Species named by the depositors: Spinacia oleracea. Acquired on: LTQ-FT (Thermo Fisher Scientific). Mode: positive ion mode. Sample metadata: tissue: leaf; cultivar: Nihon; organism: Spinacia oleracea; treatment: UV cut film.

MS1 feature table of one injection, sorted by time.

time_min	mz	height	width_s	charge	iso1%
43.76	502.595	9.0e3	21	-	-
43.76	671.466	8.6e3	167	-	-
43.82	423.275	1.8e4	15	1	15
43.82	598.381	7.6e3	11	-	-
43.85	401.290	1.7e4	11	-	-
43.85	552.889	8.3e3	11	-	-
43.92	691.109	1.1e4	11	-	-
43.92	614.319	1.0e4	9	-	-
43.95	517.338	1.5e4	13	1	26
43.95	789.805	1.2e4	19	-	-
43.95	614.303	1.1e4	30	-	-
43.98	308.001	2.4e4	15	-	-
43.98	350.117	2.3e4	135	-	-
43.98	614.295	1.5e4	42	-	-
43.98	236.183	1.4e4	28	-	-
43.98	552.865	1.2e4	19	-	-
43.98	534.365	1.1e4	11	-	-
43.98	394.906	9.9e3	34	-	-
43.98	502.603	9.0e3	25	-	-
43.98	425.281	8.7e3	23	-	-
44.07	480.300	7.6e3	13	-	-
44.10	394.889	8.4e3	17	-	-
44.13	691.044	1.5e4	13	-	-
44.13	614.264	1.3e4	9	-	-
44.13	552.839	1.0e4	17	-	-
44.13	425.264	8.0e3	13	-	-
44.20	308.001	1.8e4	12	-	-
44.20	394.895	1.0e4	25	-	-
44.23	691.090	1.9e4	12	-	-
44.23	614.304	1.7e4	10	-	-
44.23	552.876	1.7e4	11	-	-
44.23	789.812	1.5e4	8	-	-
44.29	691.061	1.6e4	25	-	-
44.29	1382.078	1.0e4	25	-	-
44.29	502.595	1.0e4	32	-	-
44.29	425.273	9.7e3	19	-	-
44.29	460.712	8.5e3	40	-	-
44.33	552.852	1.4e4	30	-	-
44.33	1105.676	1.1e4	25	-	-
44.33	921.404	1.0e4	27	-	-
44.36	691.032	8.2e3	15	-	-
44.39	541.282	2.7e4	89	-	-
44.39	394.898	1.0e4	34	-	-
44.45	614.279	1.6e4	30	-	-
44.45	381.036	1.2e4	82	-	-
44.52	614.264	1.8e4	7	-	-
44.52	552.838	1.6e4	11	-	-
44.52	394.885	1.3e4	23	-	-
44.52	502.582	1.1e4	31	-	-
44.52	460.701	1.0e4	11	-	-
44.52	921.379	1.0e4	17	-	-
44.52	468.309	9.4e3	13	-	-
44.52	368.562	8.6e3	17	-	-
44.52	975.546	7.7e3	54	-	-
44.55	236.184	2.1e4	11	-	-
44.55	552.869	1.4e4	21	-	-
44.64	614.287	1.7e4	11	-	-
44.64	394.902	1.2e4	25	-	-
44.64	502.598	1.1e4	40	-	-
44.64	447.251	8.3e3	46	-	-
44.64	368.576	7.9e3	25	-	-
44.71	736.494	2.7e4	73	-	-
44.74	691.092	1.8e4	12	-	-
44.74	614.305	1.6e4	12	-	-
44.74	765.536	1.3e4	54	-	-
44.74	789.817	1.2e4	10	-	-
44.80	748.510	1.2e4	54	-	-
44.84	394.909	1.1e4	19	-	-
44.84	425.286	1.0e4	14	-	-
44.84	460.726	9.2e3	10	-	-
44.87	730.499	9.2e3	50	-	-
44.90	691.060	1.8e4	15	-	-
44.90	614.282	1.6e4	12	-	-
44.90	552.857	1.4e4	34	-	-
44.90	1382.076	1.1e4	17	-	-
44.93	425.271	1.1e4	93	-	-
44.93	1105.677	9.6e3	23	-	-
44.93	541.617	8.2e3	35	-	-
44.96	764.533	2.4e4	56	-	-
44.96	729.496	1.9e4	52	-	-
44.96	737.497	1.3e4	63	-	-
44.96	921.399	9.8e3	27	-	-
44.96	460.710	9.6e3	10	-	-
45.00	552.832	1.0e4	19	-	-
45.00	425.263	9.2e3	10	-	-
45.03	552.839	1.4e4	33	-	-
45.03	1105.659	1.1e4	35	-	-
45.03	460.705	7.7e3	29	-	-
45.06	638.441	1.7e4	27	1	33
45.06	789.774	1.4e4	41	-	-
45.06	394.897	1.1e4	21	-	-
45.06	381.036	8.4e3	19	-	-
45.09	236.184	2.2e4	15	-	-
45.09	546.321	1.3e4	14	-	-
45.13	747.507	2.4e4	56	-	-
45.13	691.048	1.7e4	23	-	-
45.13	1141.661	1.2e4	216	1	37
45.13	502.585	1.0e4	21	-	-
45.22	552.848	1.5e4	29	-	-
45.28	541.283	2.5e4	54	-	-
